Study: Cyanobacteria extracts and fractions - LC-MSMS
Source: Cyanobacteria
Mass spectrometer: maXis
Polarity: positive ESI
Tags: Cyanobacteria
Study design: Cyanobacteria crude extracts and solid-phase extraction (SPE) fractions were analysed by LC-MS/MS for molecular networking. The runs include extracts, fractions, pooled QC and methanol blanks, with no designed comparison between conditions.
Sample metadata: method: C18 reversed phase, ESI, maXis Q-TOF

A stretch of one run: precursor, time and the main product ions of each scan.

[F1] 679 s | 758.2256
299.050	100
359.020	70
355.062	46
415.030	45
239.081	43
281.039	38
149.022	37
300.050	37
225.025	28
429.085	26

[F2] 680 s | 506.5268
506.526	100
268.287	87
269.291	20
256.251	15
239.222	4
97.073	4
95.057	3
257.252	3
270.292	2
198.202	2

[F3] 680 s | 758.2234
299.050	100
359.021	56
281.039	49
239.080	40
415.031	35
429.082	33
300.050	32
355.061	31
149.023	29
503.103	25

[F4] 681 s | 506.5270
506.527	100
268.288	95
269.292	16
256.251	16
239.222	5
97.074	2
257.252	2
184.189	2
95.058	2
83.056	2

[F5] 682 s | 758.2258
299.051	100
359.021	49
239.080	33
355.060	32
281.039	32
415.031	30
225.026	26
300.051	25
149.023	25
429.084	23

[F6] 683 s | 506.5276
268.287	100
506.527	99
269.290	20
256.250	16
239.223	6
97.074	4
257.255	4
83.056	4
95.057	3
142.136	2

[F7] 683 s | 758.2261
299.051	100
359.020	59
415.030	40
355.060	35
281.039	35
239.080	29
149.023	28
429.083	28
225.028	27
503.105	26

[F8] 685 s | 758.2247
299.050	100
359.021	57
239.080	41
281.038	40
415.030	39
355.062	35
429.083	31
149.022	26
167.035	24
225.027	24

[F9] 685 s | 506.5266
506.526	100
268.287	73
256.250	19
269.291	16
437.185	7
239.226	5
257.255	5
109.079	4
394.393	3
240.221	3

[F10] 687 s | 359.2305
359.231	100
357.192	15
253.184	5

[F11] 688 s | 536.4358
119.061	100
121.076	63
133.077	58
159.095	54
147.094	48
171.096	46
105.044	43
157.080	40
173.113	40
123.092	39

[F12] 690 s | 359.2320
359.231	100
357.192	13
341.197	4

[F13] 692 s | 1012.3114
355.062	100
237.064	61
371.092	50
429.082	38
299.052	35
359.020	35
356.062	33
372.093	19
357.059	18
445.116	18

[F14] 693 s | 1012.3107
355.062	100
237.065	56
371.094	45
429.082	35
359.019	34
299.050	32
356.061	29
357.058	19
445.113	15
238.065	13

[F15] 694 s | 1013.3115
355.062	100
237.065	63
371.093	45
299.051	40
429.083	39
359.019	36
356.062	35
357.059	22
430.083	20
445.116	19

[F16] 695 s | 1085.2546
1017.266	100
1018.267	90
1019.266	87
541.119	49
1020.266	48
521.106	38
542.119	23
467.097	21
522.107	20
447.088	19

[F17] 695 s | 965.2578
299.051	100
355.060	72
239.080	68
359.020	66
429.081	58
415.029	36
225.028	34
281.039	31
221.069	29
356.063	28

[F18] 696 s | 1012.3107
355.061	100
237.064	56
371.093	45
429.083	36
356.061	35
359.020	34
299.051	31
357.058	18
430.083	17
372.093	17

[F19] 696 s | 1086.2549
1017.268	100
1018.268	100
1019.265	87
521.109	54
1020.266	50
541.117	47
1021.262	28
542.117	25
447.088	21
522.110	20

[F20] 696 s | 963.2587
299.050	100
355.061	78
239.080	70
359.020	69
429.082	62
225.028	33
415.031	27
281.038	26
221.068	25
149.023	25

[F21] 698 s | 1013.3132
355.062	100
237.065	67
371.094	46
299.052	37
356.063	35
359.021	33
429.084	33
357.061	21
372.095	15
238.066	15

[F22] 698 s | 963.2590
299.050	100
239.080	68
355.061	66
359.021	62
429.083	47
281.039	33
221.068	32
225.027	31
415.030	30
167.036	29

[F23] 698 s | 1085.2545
1018.267	100
1017.266	97
1019.263	83
541.119	57
521.108	53
1020.268	46
1021.260	21
542.118	21
615.140	20
522.110	19

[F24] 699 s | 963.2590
299.051	100
355.061	85
359.021	80
239.081	66
429.083	47
225.027	39
415.031	33
221.069	32
281.039	29
300.052	29

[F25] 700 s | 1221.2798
541.119	100
1152.290	77
1153.292	70
1151.288	58
542.120	44
1154.287	41
467.098	35
543.117	33
655.133	31
615.140	29

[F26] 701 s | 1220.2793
541.118	100
1153.294	76
1151.289	69
1152.291	66
1154.290	45
542.121	45
543.116	41
615.139	36
467.102	29
1155.291	27

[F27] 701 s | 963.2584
299.050	100
355.061	87
239.081	82
359.020	72
429.084	38
225.031	35
149.021	31
300.055	30
167.033	27
360.019	26

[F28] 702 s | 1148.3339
355.061	100
371.093	62
356.062	42
429.084	40
299.051	35
359.019	29
357.060	24
445.115	22
372.094	20
430.082	17

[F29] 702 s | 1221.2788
541.119	100
1153.289	66
1151.290	62
1152.293	58
542.121	52
1154.289	46
615.140	33
543.117	33
655.133	29
467.097	27

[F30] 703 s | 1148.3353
355.062	100
371.093	48
429.082	44
299.052	33
359.021	30
356.063	29
372.094	25
357.059	20
430.083	19
445.115	19

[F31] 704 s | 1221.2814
541.118	100
1151.291	73
1152.294	71
1153.291	67
542.120	48
1154.294	45
615.141	40
467.099	36
543.117	31
1155.291	30

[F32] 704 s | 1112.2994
355.062	100
239.081	55
299.050	54
359.019	43
429.083	43
356.063	28
225.028	27
221.068	20
357.060	18
430.084	17

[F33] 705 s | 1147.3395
355.062	100
371.095	58
429.082	37
299.051	33
356.062	29
359.020	27
372.097	19
357.061	18
430.082	17
445.116	15

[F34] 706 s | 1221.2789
541.119	100
1152.293	77
1153.293	64
1151.288	58
542.121	50
1154.289	41
467.097	29
615.137	26
655.134	25
543.118	23

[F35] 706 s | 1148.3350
355.061	100
371.093	55
429.083	40
359.021	29
356.061	29
299.051	28
445.116	22
357.059	20
430.084	17
372.095	16

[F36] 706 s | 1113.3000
355.062	100
299.051	65
429.082	52
239.079	50
359.021	41
221.069	27
225.027	25
356.062	24
357.057	23
281.039	20

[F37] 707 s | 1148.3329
355.061	100
371.093	50
429.083	37
299.051	35
356.061	31
359.020	30
357.060	25
445.112	19
430.086	17
284.997	17

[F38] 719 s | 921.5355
625.221	100
643.232	44
627.221	42
626.224	40
644.236	23
552.272	17
918.578	16
645.227	15
628.221	15
921.526	15

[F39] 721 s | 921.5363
625.222	100
626.224	46
643.231	40
627.220	36
644.234	22
552.266	20
551.265	18
903.527	18
918.587	14
642.227	13

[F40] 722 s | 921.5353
625.221	100
643.231	40
626.224	37
627.218	30
551.264	23
552.266	22
644.235	20
921.539	14
918.596	13
903.524	13

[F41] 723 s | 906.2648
355.061	100
429.084	96
239.080	67
299.051	61
359.018	51
356.063	42
430.086	37
360.022	26
431.082	25
225.027	21

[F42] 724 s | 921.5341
625.222	100
626.224	47
643.231	46
627.219	40
551.263	29
552.271	26
644.236	19
918.587	16
645.231	15
903.522	15

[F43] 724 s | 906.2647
355.060	100
429.083	89
359.020	56
299.050	54
239.080	45
356.061	35
430.083	34
221.068	28
281.039	25
357.060	19

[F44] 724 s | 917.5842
625.222	100
551.264	87
917.585	57
552.267	50
639.280	41
626.226	36
643.233	34
553.273	15
644.235	13
903.527	12

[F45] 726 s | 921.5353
625.220	100
626.222	44
643.232	43
627.222	42
552.269	30
551.263	28
644.235	19
645.231	13
628.221	12
918.586	11

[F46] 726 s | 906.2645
355.062	100
429.082	88
239.080	56
359.021	45
299.050	42
356.061	41
430.085	31
225.026	29
221.069	28
431.078	25

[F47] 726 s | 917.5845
625.223	100
551.264	74
917.585	50
552.270	47
643.231	42
639.279	30
626.224	30
640.290	12
642.228	11
553.270	10

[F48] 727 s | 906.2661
355.062	100
429.083	71
239.080	45
359.019	44
299.050	38
356.063	28
430.084	27
357.060	23
221.068	17
431.080	17

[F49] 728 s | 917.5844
625.221	100
551.263	65
917.586	50
552.270	43
643.232	42
639.281	37
626.228	24
903.525	18
640.284	17
553.275	13

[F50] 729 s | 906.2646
355.061	100
429.083	71
239.080	44
359.021	42
430.084	35
299.050	33
356.062	32
221.069	23
225.028	19
281.038	17

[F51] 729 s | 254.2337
212.219	100
254.234	20
95.056	13
213.222	7
83.053	5
210.202	5
142.137	5
170.059	4
123.092	4

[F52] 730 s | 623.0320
623.031	100
540.004	85
477.985	32
558.015	28
475.989	22
393.964	21
455.982	16
413.971	13
415.967	12
541.005	10

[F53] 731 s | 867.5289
867.528	100
583.252	12
611.283	5
865.516	4
584.252	3
226.938	2
270.971	1
612.286	1
329.016	1
645.536	1

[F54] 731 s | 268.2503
226.237	100
186.202	36
268.250	19
97.072	12
227.242	12
184.187	9
83.057	9
224.221	7
86.068	7
69.039	6

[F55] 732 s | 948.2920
336.917	100
226.935	86
404.909	56
472.896	53
200.933	43
59.029	38
540.888	35
608.880	25
158.944	19
362.915	18

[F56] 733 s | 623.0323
623.032	100
540.004	79
558.013	26
477.987	26
393.963	19
475.989	15
455.985	11
413.971	10
415.968	10
541.010	8

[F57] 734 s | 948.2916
226.937	100
200.935	63
336.921	51
59.029	43
404.907	43
158.942	28
362.920	20
472.898	17
541.817	17
540.884	14

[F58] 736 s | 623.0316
623.032	100
540.004	80
477.986	28
558.015	25
455.982	15
475.991	14
393.966	14
413.970	11
541.008	10
415.967	9

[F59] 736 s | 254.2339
212.220	100
254.235	23
83.057	15
115.938	14
97.072	9
172.068	8
190.860	8
173.061	7
210.867	7
215.874	6

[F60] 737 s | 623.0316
623.032	100
540.003	76
477.986	27
558.015	26
475.991	18
393.964	17
455.982	13
415.966	9
413.970	9
541.008	9

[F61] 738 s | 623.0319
623.032	100
540.004	77
477.986	31
558.015	24
475.990	18
393.964	17
455.982	15
413.970	10
415.967	10
541.007	10

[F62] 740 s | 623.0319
623.032	100
540.005	87
477.986	34
558.015	26
393.964	19
475.991	19
455.983	16
413.972	12
415.966	11
331.944	10

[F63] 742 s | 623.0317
623.031	100
540.004	83
477.985	32
558.015	26
393.963	19
475.990	17
455.983	16
413.971	12
415.966	11
541.005	10
